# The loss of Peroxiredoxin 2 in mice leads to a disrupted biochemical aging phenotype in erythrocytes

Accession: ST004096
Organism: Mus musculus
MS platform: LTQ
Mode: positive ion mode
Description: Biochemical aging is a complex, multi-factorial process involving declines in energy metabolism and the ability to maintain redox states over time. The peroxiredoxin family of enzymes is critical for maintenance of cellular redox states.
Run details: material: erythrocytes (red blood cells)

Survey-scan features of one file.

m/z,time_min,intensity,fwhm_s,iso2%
600.2,5.06,5.6e4,3,22
718.0,5.06,5.3e4,3,-
561.4,5.06,4.4e4,2,-
605.4,5.06,4.3e4,2,-
556.2,5.06,4.2e4,3,-
693.4,5.06,3.4e4,2,-
690.3,5.06,3.2e4,2,-
606.3,5.06,3.2e4,7,-
688.2,5.06,2.9e4,2,-
694.3,5.06,2.8e4,2,-
281.3,5.06,2.6e4,5,-
545.3,5.06,2.2e4,6,-
574.2,5.06,1.3e4,2,-
462.2,5.06,1.2e4,3,-
701.2,5.06,1.1e4,3,-
742.0,5.06,1.1e4,3,-
539.2,5.06,9.8e3,5,-
584.5,5.06,6.6e3,4,-
398.3,5.06,5.2e4,2,-
416.4,5.06,4.9e4,2,-
435.4,5.06,4.7e4,3,-
214.1,5.06,4.3e4,3,-
662.7,5.06,1.5e4,2,-
681.2,5.06,1.3e4,4,-
771.1,5.06,1.3e4,5,-
689.6,5.06,1.2e4,6,-
571.1,5.06,1.2e4,3,-
638.2,5.06,1.1e4,7,-
510.4,5.06,9.2e3,5,-
284.3,5.07,5.4e4,2,-
285.3,5.07,4.1e4,4,-
263.2,5.07,3.6e4,3,-
449.7,5.07,2.5e4,4,-
468.2,5.07,1.3e4,9,-
774.2,5.07,9.2e3,3,-
442.3,5.08,5.5e4,2,-
410.8,5.08,4.7e4,7,-
255.2,5.08,4.6e4,5,-
695.4,5.08,4.2e4,2,-
696.4,5.08,3.3e4,3,-
294.2,5.08,3.3e4,2,-
718.8,5.08,2.8e4,3,-
450.1,5.08,2.4e4,3,-
697.1,5.08,1.8e4,2,-
858.8,5.08,1.6e4,5,-
463.4,5.08,1.4e4,5,-
666.0,5.08,1.3e4,5,-
646.4,5.08,1.2e4,4,-
634.0,5.08,1.2e4,2,-
660.2,5.08,1.1e4,2,-
677.2,5.08,1.1e4,2,-
617.2,5.08,1.0e4,3,-
625.3,5.08,9.7e3,5,-
604.0,5.08,8.5e3,5,-
507.4,5.08,7.1e3,2,-
237.2,5.08,5.3e4,3,-
378.2,5.08,3.4e4,2,-
235.1,5.08,2.8e4,8,-
518.4,5.08,1.3e4,2,-
341.3,5.08,1.3e4,2,-
642.6,5.08,1.1e4,4,-
682.1,5.08,1.0e4,3,-
687.7,5.08,9.9e3,7,-
713.4,5.08,9.5e3,5,-
716.1,5.09,4.9e4,2,-
830.7,5.09,3.5e4,3,-
853.8,5.09,2.7e4,4,-
222.2,5.09,2.0e4,8,-
380.2,5.09,1.8e4,6,-
523.0,5.09,1.7e4,4,-
520.0,5.09,1.4e4,4,-
524.1,5.09,1.2e4,4,-
516.3,5.09,1.1e4,6,-
796.6,5.09,9.8e3,4,-
511.3,5.09,9.0e3,6,-
122.3,5.09,8.8e3,8,-
818.4,5.09,8.6e3,3,-
706.8,5.09,8.3e3,3,-
460.1,5.10,5.7e4,3,-
453.4,5.10,3.8e4,4,-
342.4,5.10,3.8e4,2,-
528.2,5.10,3.8e4,2,-
558.3,5.10,3.6e4,3,-
847.8,5.10,2.1e4,1,-
853.1,5.10,2.0e4,2,-
462.4,5.10,2.0e4,4,-
838.0,5.10,1.3e4,4,-
827.5,5.10,1.2e4,3,-
549.2,5.10,1.1e4,2,-
704.1,5.10,9.0e3,7,-
813.3,5.10,4.2e4,2,-
563.5,5.10,3.1e4,4,-
614.4,5.10,2.4e4,2,-
559.3,5.10,2.4e4,2,-
525.2,5.10,1.3e4,9,-
747.4,5.10,1.3e4,3,-
710.4,5.10,8.9e3,4,-
836.2,5.11,3.0e4,3,-
295.2,5.11,2.6e4,3,-
570.1,5.11,2.6e4,4,-
308.2,5.11,2.5e4,10,-
575.5,5.11,2.5e4,2,-
797.7,5.11,2.2e4,3,-
533.3,5.11,1.8e4,3,-
456.2,5.11,1.4e4,12,-
664.5,5.11,1.4e4,4,-
972.3,5.11,8.1e3,4,-
876.2,5.11,7.4e3,3,-
555.2,5.11,7.1e3,3,-
310.0,5.12,4.5e4,2,-
553.3,5.12,2.2e4,3,-
777.9,5.12,1.7e4,4,-
637.4,5.12,1.6e4,7,-
358.4,5.12,5.6e4,2,-
459.2,5.12,5.3e4,2,-
478.0,5.12,5.0e4,6,-
274.1,5.12,3.9e4,7,-
444.3,5.12,3.9e4,2,-
269.2,5.12,3.8e4,5,-
103.2,5.12,3.4e4,97,-
834.8,5.12,3.1e4,9,-
392.1,5.12,3.0e4,15,-
835.9,5.12,3.0e4,3,-
519.4,5.12,1.8e4,3,-
839.5,5.12,1.7e4,4,-
728.4,5.12,1.4e4,4,-
825.8,5.12,1.4e4,4,-
514.3,5.12,1.4e4,14,-
704.4,5.12,9.0e3,2,-
414.4,5.13,4.9e4,2,-
811.0,5.13,3.6e4,4,-
298.2,5.13,3.6e4,3,-
658.2,5.13,2.9e4,4,-
859.9,5.13,2.9e4,2,-
470.3,5.13,2.8e4,3,-
659.3,5.13,2.4e4,4,-
663.4,5.13,2.2e4,5,-
485.3,5.13,1.4e4,11,-
546.3,5.13,1.4e4,7,-
753.9,5.13,9.9e3,2,-
619.4,5.13,3.1e4,3,-
707.3,5.13,2.3e4,2,-
702.3,5.13,2.1e4,5,-
657.2,5.13,2.1e4,4,-
513.3,5.13,1.8e4,9,-
550.9,5.13,1.7e4,3,-
615.5,5.13,1.6e4,4,-
612.2,5.13,1.2e4,4,-
717.3,5.13,8.8e3,4,-
597.1,5.13,8.7e3,4,-
299.2,5.14,4.8e4,4,-
533.1,5.14,4.6e4,2,-
679.5,5.14,3.7e4,2,-
509.9,5.14,3.3e4,2,-
221.2,5.14,3.1e4,7,-
309.2,5.14,2.5e4,4,-
655.2,5.14,2.1e4,3,-
656.3,5.14,2.1e4,2,-
784.8,5.14,1.9e4,4,-
538.2,5.14,1.7e4,6,-
486.2,5.14,1.6e4,9,-
721.7,5.14,1.6e4,4,-
634.5,5.14,1.6e4,4,-
653.0,5.14,1.6e4,6,-
506.1,5.14,1.5e4,4,-
523.3,5.14,1.3e4,4,-
493.1,5.14,1.0e4,4,-
774.6,5.14,8.9e3,7,-
879.4,5.14,6.7e3,4,-
329.4,5.15,4.4e4,6,-
410.3,5.15,4.4e4,5,-
858.9,5.15,4.3e4,3,-
215.3,5.15,3.5e4,4,-
271.2,5.15,3.0e4,16,-
455.2,5.15,2.7e4,4,-
315.2,5.15,2.6e4,13,-
660.3,5.15,2.4e4,4,-
752.5,5.15,2.0e4,5,-
852.7,5.15,1.9e4,3,-
748.4,5.15,1.6e4,3,-
425.0,5.15,1.6e4,2,-
554.2,5.15,1.6e4,4,-
593.4,5.15,1.5e4,3,-
508.2,5.15,1.4e4,4,-
826.9,5.15,1.3e4,2,-
595.4,5.15,1.1e4,3,-
313.1,5.15,3.7e4,2,-
450.2,5.15,3.1e4,5,-
408.4,5.15,2.1e4,10,-
463.4,5.15,1.7e4,2,-
482.0,5.15,1.4e4,2,-
745.1,5.15,1.4e4,2,-
517.3,5.15,1.3e4,7,-
641.5,5.15,1.1e4,3,-
580.6,5.15,1.0e4,3,-
694.0,5.15,1.0e4,6,-
795.3,5.15,7.1e3,2,-
117.1,5.15,6.9e3,6,-
320.2,5.16,5.8e4,2,-
292.1,5.16,5.4e4,2,-
600.2,5.16,4.4e4,2,-
537.3,5.16,3.5e4,3,-
536.4,5.16,3.0e4,3,-
479.1,5.16,3.0e4,5,-
616.3,5.16,2.8e4,4,-
621.5,5.16,2.8e4,3,25
635.2,5.16,2.7e4,3,-
672.6,5.16,2.6e4,3,-
238.2,5.16,2.5e4,3,-
586.2,5.16,2.5e4,7,-
617.4,5.16,2.5e4,2,-
588.2,5.16,1.9e4,7,-
577.5,5.16,1.7e4,7,-
539.0,5.16,1.7e4,4,-
113.2,5.16,1.2e4,2,-
693.4,5.16,1.1e4,4,-
270.1,5.17,5.3e4,2,-
677.5,5.17,4.9e4,2,-
436.2,5.17,4.5e4,2,-
243.3,5.17,3.9e4,2,-
259.2,5.17,3.9e4,4,-
381.2,5.17,3.1e4,3,-
695.6,5.17,3.0e4,2,-
504.3,5.17,2.6e4,7,-
638.3,5.17,2.1e4,5,-
494.1,5.17,1.7e4,3,-
829.2,5.17,1.4e4,8,-
610.2,5.17,5.0e4,4,-
349.3,5.17,4.6e4,5,-
762.3,5.17,4.5e4,3,-
317.2,5.17,4.1e4,2,-
674.0,5.17,2.6e4,4,-
834.3,5.17,1.4e4,5,-
613.2,5.17,1.2e4,5,-
628.3,5.17,1.2e4,3,-
681.6,5.17,9.6e3,3,-
477.4,5.19,5.4e4,2,-
561.5,5.19,1.9e4,8,-
548.3,5.19,1.2e4,3,-
464.0,5.19,5.7e4,2,-
340.1,5.19,5.6e4,2,-
732.3,5.19,5.1e4,3,-
665.5,5.19,4.3e4,2,-
465.2,5.19,4.1e4,2,-
466.1,5.19,4.0e4,2,-
275.0,5.19,1.9e4,2,-
817.6,5.19,1.9e4,2,-
516.0,5.19,1.4e4,5,-
489.2,5.20,5.8e4,2,-
779.0,5.20,4.3e4,2,-
457.9,5.20,4.1e4,3,-
664.3,5.20,3.1e4,2,-
663.3,5.20,3.0e4,2,-
735.9,5.20,2.8e4,2,-
642.9,5.20,2.4e4,2,-
675.5,5.20,2.3e4,4,-
773.4,5.20,2.2e4,3,-
807.5,5.20,1.5e4,6,-
777.3,5.21,5.3e4,3,-
659.7,5.21,3.6e4,2,-
684.8,5.21,3.2e4,2,-
766.0,5.21,3.0e4,1,-
754.2,5.21,2.9e4,4,-
644.0,5.21,2.8e4,5,-
678.4,5.21,2.1e4,4,-
674.5,5.21,1.9e4,6,-
454.7,5.21,1.6e4,3,-
502.1,5.21,1.3e4,5,-
492.0,5.21,1.1e4,3,-
739.5,5.21,3.4e4,2,-
769.4,5.21,3.1e4,3,-
689.3,5.21,2.8e4,2,-
544.3,5.21,2.0e4,4,-
700.1,5.21,1.7e4,5,-
806.6,5.21,1.6e4,9,-
575.6,5.21,1.6e4,4,-
805.6,5.21,1.6e4,2,-
564.0,5.21,1.4e4,3,-
214.0,5.21,1.2e4,2,-
826.2,5.21,8.4e3,4,-
777.8,5.22,5.1e4,2,-
320.2,5.22,4.6e4,3,-
172.2,5.22,3.1e4,10,-
810.6,5.22,2.9e4,3,-
679.6,5.22,2.5e4,2,-
163.2,5.22,2.2e4,8,-
193.2,5.22,1.2e4,2,-
904.7,5.22,1.1e4,4,-
568.1,5.22,7.4e3,2,-
234.1,5.23,4.4e4,15,-
223.2,5.23,3.7e4,8,-
370.2,5.23,2.5e4,4,-
784.5,5.23,2.4e4,8,-
221.2,5.23,1.9e4,2,-
237.3,5.23,1.7e4,3,-
744.6,5.23,1.7e4,3,-
865.5,5.23,1.6e4,2,-
549.5,5.23,1.5e4,5,-
704.4,5.23,1.1e4,2,-
760.3,5.23,4.4e4,2,-
203.1,5.23,3.7e4,21,-
211.2,5.23,3.0e4,3,-
560.3,5.23,3.0e4,2,-
252.1,5.23,2.3e4,3,-
228.1,5.23,2.2e4,3,-
551.6,5.23,2.0e4,5,-
558.1,5.23,1.0e4,2,-
601.3,5.24,5.5e4,2,-
517.8,5.24,5.4e4,2,-
263.2,5.24,3.0e4,3,-
604.4,5.24,1.8e4,2,-
512.2,5.24,1.3e4,3,-
213.2,5.25,5.1e4,6,-
408.3,5.25,4.2e4,16,-
265.3,5.25,3.5e4,3,-
831.4,5.25,2.5e4,2,-
702.4,5.25,2.4e4,4,-
840.3,5.25,2.0e4,4,-
587.4,5.25,1.9e4,3,-
596.3,5.25,1.7e4,2,-
795.4,5.25,1.4e4,3,-
638.1,5.25,1.3e4,6,-
532.3,5.25,1.2e4,3,-
870.0,5.25,1.1e4,6,-
471.3,5.25,1.1e4,8,-
768.1,5.25,5.4e4,5,-
590.1,5.25,4.3e4,3,-
838.8,5.25,4.3e4,6,-
310.2,5.25,3.4e4,7,-
783.9,5.25,3.2e4,2,-
782.9,5.25,2.3e4,3,-
496.0,5.25,2.0e4,4,-
785.7,5.25,1.9e4,6,-
226.4,5.25,1.8e4,4,-
697.6,5.25,1.3e4,3,-
272.2,5.26,5.9e4,4,-
774.4,5.26,5.7e4,3,-
546.4,5.26,5.3e4,2,-
334.2,5.26,4.5e4,11,-
432.4,5.26,4.4e4,5,-
767.6,5.26,2.7e4,4,-
123.2,5.26,2.2e4,6,-
194.1,5.26,2.1e4,3,-
701.4,5.26,1.9e4,5,-
759.7,5.26,1.9e4,3,-
703.3,5.26,1.9e4,3,-
661.0,5.26,1.7e4,9,-
179.2,5.26,1.6e4,14,-
276.1,5.27,5.7e4,2,-
866.5,5.27,5.5e4,6,-
255.2,5.27,4.7e4,2,-
369.3,5.27,3.4e4,18,-
737.6,5.27,3.1e4,3,-
706.7,5.27,2.9e4,5,-
801.1,5.27,2.0e4,6,-
586.2,5.27,2.0e4,5,-
591.5,5.27,2.0e4,4,-
570.2,5.27,1.5e4,9,-
608.2,5.27,1.2e4,2,-
507.3,5.27,1.1e4,3,-
328.3,5.28,4.8e4,3,-
547.3,5.28,4.2e4,3,-
267.2,5.28,3.9e4,6,-
404.3,5.28,3.8e4,4,-
483.0,5.28,3.6e4,4,-
761.2,5.28,3.2e4,9,-
641.5,5.28,3.0e4,3,-
451.3,5.28,3.0e4,4,-
724.7,5.28,2.9e4,4,-
716.7,5.28,2.8e4,3,-
642.5,5.28,2.1e4,7,-
763.1,5.28,1.9e4,4,-
880.0,5.28,1.5e4,4,-
834.3,5.28,5.9e4,3,-
756.3,5.28,5.8e4,3,-
438.0,5.28,5.2e4,11,-
453.4,5.28,4.7e4,4,-
718.4,5.28,3.6e4,4,-
825.6,5.28,2.9e4,4,-
851.2,5.28,2.5e4,4,-
644.4,5.28,2.2e4,5,-
683.2,5.28,2.2e4,4,-
545.2,5.28,2.0e4,3,-
878.6,5.28,1.8e4,3,-
537.2,5.28,1.4e4,3,-
634.2,5.28,1.4e4,6,-
295.3,5.29,5.4e4,2,-
545.7,5.29,3.6e4,3,-
296.2,5.29,3.5e4,7,-
712.4,5.29,3.4e4,2,-
444.3,5.29,3.4e4,4,-
831.2,5.29,3.3e4,4,-
875.8,5.29,3.3e4,3,-
284.2,5.29,2.8e4,19,-
688.1,5.29,2.3e4,2,-
781.7,5.29,1.9e4,9,-
583.6,5.29,1.3e4,4,-
477.3,5.30,5.7e4,6,-
717.2,5.30,4.7e4,3,-
722.3,5.30,3.9e4,3,-
